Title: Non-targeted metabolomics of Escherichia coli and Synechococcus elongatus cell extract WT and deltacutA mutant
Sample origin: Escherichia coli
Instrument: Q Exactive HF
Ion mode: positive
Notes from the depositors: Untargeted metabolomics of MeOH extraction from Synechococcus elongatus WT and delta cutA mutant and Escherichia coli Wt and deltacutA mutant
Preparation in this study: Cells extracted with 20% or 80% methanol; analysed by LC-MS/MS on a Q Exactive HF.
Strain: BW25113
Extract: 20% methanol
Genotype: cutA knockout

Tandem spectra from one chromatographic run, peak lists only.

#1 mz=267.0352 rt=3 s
# 5-30%
225.0420; 227.0224; 247.0120; 251.0045; 252.9830; 265.0195; 267.0349
# 30-100%
73.0473; 91.0578; 229.0013

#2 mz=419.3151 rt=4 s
# 0-5%
163.8534; 164.0168; 167.0352; 224.7795
# 30-100%
57.0705; 71.0861; 85.1016; 149.0233

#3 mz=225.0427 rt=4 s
# 0-5%
69.9515; 91.0578; 108.0584; 209.0106
# 30-100%
225.0426

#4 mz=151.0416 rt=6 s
# 30-100%
65.0464; 75.0267; 75.0445; 93.0550; 95.0343; 95.0862; 100.9365; 109.1012; 123.0808; 151.0422

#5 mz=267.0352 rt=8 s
# 5-30%
211.0267; 225.0426; 227.0222; 251.0048; 252.9831; 265.0195; 267.0350
# 30-100%
73.0474; 91.0578; 229.0014

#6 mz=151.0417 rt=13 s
# 5-30%
75.9337; 91.0585; 93.0549
# 30-100%
75.0267; 81.0704; 95.0861; 100.9360; 151.0421

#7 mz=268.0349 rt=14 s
# 5-30%
71.0057; 74.0473; 92.0578; 229.0012; 266.0193; 268.0356
# 30-100%
73.0474; 91.0578; 230.0015; 253.9832

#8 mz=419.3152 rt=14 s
# 0-5%
207.0915; 372.9521
# 30-100%
57.0705; 71.0861; 85.1015; 149.0232

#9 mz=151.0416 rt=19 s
# 5-30%
73.0470; 81.0706; 91.0576; 93.0546; 109.0652; 109.1016
# 30-100%
75.0444; 95.0858; 100.9360; 151.0415

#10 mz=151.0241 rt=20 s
# 5-30%
54.0206; 95.0498; 109.9035; 111.0308
# 30-100%
81.0708; 95.0858; 109.0649; 123.0804; 133.0348; 151.0241

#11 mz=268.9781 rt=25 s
# 0-5%
73.0469; 91.0574; 112.0104; 224.2601; 228.9202
# 30-100%
268.9771

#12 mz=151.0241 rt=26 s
# 5-30%
72.9005
# 30-100%
75.0270; 81.0703; 95.0861; 105.0704; 109.0653; 123.0804; 133.0347; 151.0246

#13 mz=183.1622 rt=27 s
# 0-5%
90.9036; 108.9141; 170.9765
# 5-30%
57.0705; 116.9659; 120.9140; 138.9245; 152.9404; 164.9847
# 30-100%
74.0970

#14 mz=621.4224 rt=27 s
# 0-5%
102.9941
# 5-30%
147.1858; 185.1597; 216.8665; 216.8934; 303.3421; 398.9792; 559.2021
# 30-100%
74.0969; 183.1622

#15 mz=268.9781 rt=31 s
# 0-5%
149.0117; 177.0068; 185.8634
# 30-100%
268.9772

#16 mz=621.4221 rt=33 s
# 0-5%
93.0135; 154.8248
# 5-30%
147.1851; 185.1589; 199.8102; 224.2834; 600.6691
# 30-100%
74.0969; 183.1621

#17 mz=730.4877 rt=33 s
# 5-30%
96.0890; 109.0823; 147.1856; 185.1593; 218.2212; 226.2703; 381.3150
# 30-100%
74.0970; 183.1621

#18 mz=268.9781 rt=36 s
# 0-5%
84.8722; 126.1454; 189.9575; 224.2679
# 30-100%
268.9773

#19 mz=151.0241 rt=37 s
# 30-100%
81.0701; 109.1008; 114.8954; 123.0802; 133.0345; 151.0240

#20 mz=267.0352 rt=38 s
# 5-30%
61.9757; 227.0256; 229.0022; 252.9835; 265.0189; 267.0315
# 30-100%
73.0473; 91.0578

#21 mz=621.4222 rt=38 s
# 5-30%
147.1860; 185.1594; 216.8769; 216.9023; 292.2830; 303.3372; 327.0475; 434.4610
# 30-100%
74.0970; 183.1619

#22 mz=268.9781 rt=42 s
# 0-5%
64.9345; 131.0003; 145.8099; 177.0065; 224.2759
# 30-100%
268.9775

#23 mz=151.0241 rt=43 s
# 5-30%
95.0859; 105.0695
# 30-100%
133.0347; 151.0235

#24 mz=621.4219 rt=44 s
# 5-30%
108.1225; 147.1857; 185.1596; 216.7579; 216.7843; 303.3266; 356.7363; 603.5007
# 30-100%
74.0969; 183.1621

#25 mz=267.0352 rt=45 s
# 5-30%
225.0438; 240.9466; 250.9697; 251.0020; 252.9814; 265.0179; 267.0316
# 30-100%
73.0474; 91.0578; 229.0011

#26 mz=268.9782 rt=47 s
# 0-5%
73.0472; 91.0577; 131.0012; 149.0121; 167.0228; 195.0164; 229.0986; 260.8346
# 5-30%
177.0066
# 30-100%
268.9774

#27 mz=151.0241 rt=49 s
# 5-30%
68.9826; 82.0143; 86.9930; 105.0036; 110.0088; 118.0351; 133.0345
# 30-100%
100.0246; 128.0193; 146.0296

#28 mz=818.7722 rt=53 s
# 0-5%
226.9512; 378.8983; 394.8725
# 5-30%
106.9508; 174.9378; 190.9118; 274.8725
# 30-100%
122.9245; 242.9252; 258.8990

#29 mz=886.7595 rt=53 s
# 5-30%
106.9509; 124.9227; 174.9382; 190.9120; 274.8732; 378.9008; 394.8733
# 30-100%
122.9246; 242.9254; 258.8993

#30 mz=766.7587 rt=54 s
# 0-5%
174.9378
# 5-30%
106.9508; 190.9117; 206.8853; 242.9248; 274.8728
# 30-100%
122.9246; 258.8991

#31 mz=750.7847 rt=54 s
# 0-5%
206.8860
# 5-30%
106.9508; 174.9379; 190.9117; 242.9252; 274.8724
# 30-100%
122.9246; 258.8992

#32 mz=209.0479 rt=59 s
# 5-30%
61.9523; 87.0446; 125.0350; 139.0495; 181.1080; 191.0437; 197.1909
# 30-100%
110.0714; 207.0332; 209.0464

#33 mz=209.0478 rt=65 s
# 5-30%
73.1013; 85.0288; 100.0398; 153.9861
# 30-100%
125.0347; 207.0317; 209.0473

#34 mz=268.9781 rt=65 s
# 0-5%
71.0078; 110.0713
# 5-30%
217.8525
# 30-100%
268.9774

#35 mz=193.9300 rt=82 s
# 0-5%
72.9377; 147.9451; 149.0593; 165.9860; 170.9763
# 5-30%
58.0658
# 30-100%
135.0441; 170.9137; 188.9243; 193.9297

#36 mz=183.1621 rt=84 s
# 5-30%
57.0705; 70.0657; 98.9837; 113.9641; 116.9661; 134.9299; 137.0798; 155.9751; 164.9846
# 30-100%
74.0969

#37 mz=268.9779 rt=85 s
# 0-5%
67.0049; 85.8635
# 5-30%
137.0450
# 30-100%
268.9771

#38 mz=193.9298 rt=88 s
# 0-5%
54.9379
# 5-30%
58.0657; 165.0648; 165.9873; 170.9731
# 30-100%
135.0439; 170.9137; 188.9245; 193.9303

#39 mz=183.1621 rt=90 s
# 0-5%
159.9458
# 5-30%
57.0704; 90.9035; 108.9139; 113.9637; 116.9659; 138.9241; 152.9395; 164.9843
# 30-100%
74.0969

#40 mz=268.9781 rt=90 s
# 0-5%
73.0470; 81.8802; 222.2271
# 5-30%
137.0452
# 30-100%
268.9771

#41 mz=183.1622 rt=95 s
# 5-30%
57.0708; 113.9639; 116.9668; 120.9144; 126.9244; 152.9404; 159.9458; 164.9849; 170.9779
# 30-100%
74.0969

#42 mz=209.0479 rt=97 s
# 5-30%
70.0653; 153.0341; 173.0382; 185.9261
# 30-100%
123.0231; 135.0230; 203.9384; 209.0460

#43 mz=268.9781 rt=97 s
# 0-5%
137.0454; 139.1289; 149.0119
# 30-100%
268.9771

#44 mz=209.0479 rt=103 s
# 0-5%
123.0234; 125.0713; 173.0388; 185.9282; 203.9379; 209.0442
# 5-30%
135.0236
# 30-100%
70.0657; 84.0449; 181.0970

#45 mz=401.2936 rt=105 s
# 0-5%
78.0362
# 5-30%
183.1618; 281.7584; 303.3258; 347.6850
# 30-100%
74.0970

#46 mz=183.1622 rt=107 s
# 0-5%
113.9642; 120.9141; 138.9243; 159.9454
# 5-30%
57.0705; 116.9658; 152.9403; 164.9837; 170.9762
# 30-100%
74.0970

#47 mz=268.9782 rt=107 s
# 0-5%
51.0641; 73.0470; 91.0573; 106.9895; 111.9340; 177.0053; 224.2800
# 30-100%
268.9774

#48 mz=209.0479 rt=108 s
# 5-30%
125.8970; 153.0340; 181.0970; 209.0450
# 30-100%
70.0657; 123.0237; 135.0231; 173.0387; 185.9276; 203.9377

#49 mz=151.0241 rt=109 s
# 30-100%
77.0233; 95.0858; 98.9843; 109.0651; 109.9023; 122.9839; 123.0804; 133.0343; 151.0240

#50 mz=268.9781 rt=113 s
# 0-5%
73.0471; 91.0574; 149.0113
# 30-100%
268.9771

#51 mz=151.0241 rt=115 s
# 5-30%
109.0646; 109.9028
# 30-100%
98.9846; 122.9843; 133.0348; 151.0243

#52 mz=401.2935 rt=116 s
# 0-5%
104.8744; 147.1846; 185.1454
# 5-30%
183.1617; 216.8888; 303.3251
# 30-100%
74.0970

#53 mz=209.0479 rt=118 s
# 5-30%
69.0869; 122.1305; 209.0455
# 30-100%
123.0235; 135.0234; 153.0341; 173.0392; 185.9272; 203.9386

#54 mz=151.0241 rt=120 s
# 30-100%
98.9842; 133.0341; 151.0238

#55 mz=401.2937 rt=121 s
# 0-5%
65.9746
# 5-30%
183.1622; 218.1956; 218.2210
# 30-100%
74.0969

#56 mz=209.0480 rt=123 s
# 5-30%
150.0622; 153.0331; 161.0386; 173.0386; 185.9274
# 30-100%
123.0233; 135.0230; 203.9382

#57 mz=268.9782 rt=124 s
# 0-5%
73.0472; 78.9893; 120.9081
# 30-100%
268.9772

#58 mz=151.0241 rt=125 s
# 5-30%
75.0266; 95.0859; 98.9843; 109.9031
# 30-100%
133.0345; 151.0240

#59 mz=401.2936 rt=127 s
# 0-5%
51.0762; 65.8971; 78.9629; 116.0132; 303.3228; 347.9316; 376.4474
# 5-30%
183.1627; 218.2102
# 30-100%
74.0970

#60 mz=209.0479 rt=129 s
# 5-30%
62.0540; 207.0323
# 30-100%
123.0233; 135.0232; 153.0336; 173.0388; 185.9273; 203.9379

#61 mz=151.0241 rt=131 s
# 5-30%
93.1234
# 30-100%
98.9845; 122.9837; 133.0346; 151.0240

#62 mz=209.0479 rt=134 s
# 5-30%
153.0336; 161.0385; 197.0131
# 30-100%
123.0229; 135.0230; 173.0385; 185.9269; 203.9377; 209.0457

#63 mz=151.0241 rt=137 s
# 5-30%
74.0911
# 30-100%
98.9843; 122.9842; 133.0347; 151.0238

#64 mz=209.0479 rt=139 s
# 5-30%
139.1326; 153.0999; 161.0387; 173.0376; 209.0445
# 30-100%
123.0231; 135.0231; 153.0337; 185.9271; 203.9371

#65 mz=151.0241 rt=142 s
# 5-30%
75.0443; 105.0696
# 30-100%
98.9845; 133.0347; 151.0240

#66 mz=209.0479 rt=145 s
# 5-30%
153.0338; 173.0389
# 30-100%
123.0234; 135.0230; 185.9277; 203.9383

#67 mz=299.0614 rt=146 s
# 0-5%
73.0471; 91.0575
# 5-30%
216.7756; 266.9994; 281.0521; 283.0292; 285.0273
# 30-100%
299.0612

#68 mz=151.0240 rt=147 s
# 5-30%
62.0230
# 30-100%
67.0553; 95.0494; 95.0859; 98.9843; 109.9030; 124.0018; 133.0348; 151.0240

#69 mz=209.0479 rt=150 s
# 5-30%
87.1197; 104.9114; 106.8705; 153.0331; 185.9276
# 30-100%
123.0232; 135.0229; 173.0384; 203.9379; 209.0458

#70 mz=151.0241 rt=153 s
# 5-30%
76.0524; 83.9125
# 30-100%
95.0858; 98.9843; 122.9845; 133.0343; 151.0240

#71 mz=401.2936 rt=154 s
# 0-5%
80.8830; 126.0783
# 5-30%
183.1617; 218.0176; 218.0433; 303.3246
# 30-100%
74.0970

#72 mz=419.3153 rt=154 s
# 5-30%
70.9006; 85.1209; 93.9558; 303.3028; 303.3387
# 30-100%
57.0705; 71.0861; 85.1016; 149.0233

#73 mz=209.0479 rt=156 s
# 5-30%
81.8818; 91.9137; 173.0384; 185.9281; 209.0444
# 30-100%
123.0238; 135.0232; 153.0336; 203.9391

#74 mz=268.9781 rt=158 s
# 0-5%
59.8887; 73.0472
# 30-100%
268.9772

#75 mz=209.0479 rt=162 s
# 5-30%
83.8660; 108.9973; 153.0343; 185.9271; 192.9826; 209.0450
# 30-100%
123.0233; 135.0232; 173.0389; 203.9380

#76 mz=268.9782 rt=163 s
# 0-5%
97.9234; 154.1011; 177.0062; 191.7952
# 30-100%
268.9775

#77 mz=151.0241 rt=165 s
# 5-30%
97.1257
# 30-100%
109.0645; 133.0347; 151.0242

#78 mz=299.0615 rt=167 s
# 0-5%
189.1042
# 5-30%
266.9985; 281.0511; 283.0288; 285.0256
# 30-100%
299.0612

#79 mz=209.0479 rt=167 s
# 5-30%
153.0338; 161.0391; 173.0387; 185.9272; 209.0442
# 30-100%
123.0233; 135.0233; 203.9386

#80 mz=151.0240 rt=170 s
# 30-100%
98.9838; 133.0353; 151.0240

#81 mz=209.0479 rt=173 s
# 5-30%
153.0338; 161.0391; 171.8376; 187.9286; 209.0458
# 30-100%
123.0235; 135.0229; 173.0382; 185.9276; 203.9384

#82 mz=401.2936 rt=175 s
# 0-5%
57.0544; 70.9030; 147.1860; 174.0602; 232.0822; 325.8862
# 5-30%
183.1618; 218.8703
# 30-100%
74.0970

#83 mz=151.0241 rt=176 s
# 5-30%
109.0651
# 30-100%
103.0240; 133.0350; 151.0243

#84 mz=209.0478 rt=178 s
# 5-30%
79.0546; 133.0075; 153.0335; 173.0393
# 30-100%
123.0230; 135.0229; 185.9271; 203.9383; 209.0448

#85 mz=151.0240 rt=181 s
# 5-30%
63.0186
# 30-100%
133.0344; 151.0242

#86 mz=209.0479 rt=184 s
# 5-30%
86.0775; 118.0099; 161.0384; 173.0381
# 30-100%
123.0232; 135.0233; 153.0340; 185.9274; 203.9376

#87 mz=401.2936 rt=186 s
# 5-30%
73.9114; 84.9634; 183.1611; 303.3253; 316.0769
# 30-100%
74.0970

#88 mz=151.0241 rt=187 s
# 30-100%
109.9031; 133.0348; 151.0241

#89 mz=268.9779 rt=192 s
# 0-5%
58.4625; 59.1106; 70.4148; 76.4861; 77.7840; 173.8102; 195.5276; 222.6630; 222.6828
# 30-100%
268.9771

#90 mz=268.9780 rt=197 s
# 0-5%
79.5170; 132.6100; 149.0120
# 5-30%
220.2880
# 30-100%
268.9777

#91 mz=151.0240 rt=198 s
# 30-100%
109.9033; 133.0348; 151.0245

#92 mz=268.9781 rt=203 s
# 0-5%
184.1775; 205.1424
# 5-30%
218.1685; 218.1940
# 30-100%
268.9771

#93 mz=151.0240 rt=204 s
# 5-30%
54.0432
# 30-100%
98.9847; 133.0347; 151.0242

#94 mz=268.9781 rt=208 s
# 0-5%
52.6690; 133.5446
# 5-30%
220.2702
# 30-100%
268.9769

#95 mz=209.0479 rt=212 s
# 5-30%
111.1146; 153.0341; 162.9553; 173.0387; 185.9272
# 30-100%
123.0236; 135.0234; 203.9384

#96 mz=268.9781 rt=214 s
# 0-5%
87.0159; 91.0571; 193.9632; 200.8965
# 30-100%
268.9769

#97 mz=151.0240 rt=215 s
# 5-30%
81.0700; 126.1286
# 30-100%
105.0702; 133.0346; 151.0238

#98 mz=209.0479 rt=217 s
# 5-30%
110.9927; 153.0336; 173.0392; 209.0443
# 30-100%
123.0233; 135.0228; 185.9272; 203.9387

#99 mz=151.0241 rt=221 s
# 30-100%
81.0706; 95.0859; 133.0341; 143.0907; 146.8239; 151.0242

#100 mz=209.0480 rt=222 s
# 5-30%
59.9813; 97.9729; 129.1375; 153.0339; 161.0380; 209.0454
# 30-100%
123.0231; 135.0233; 185.9283; 203.9381
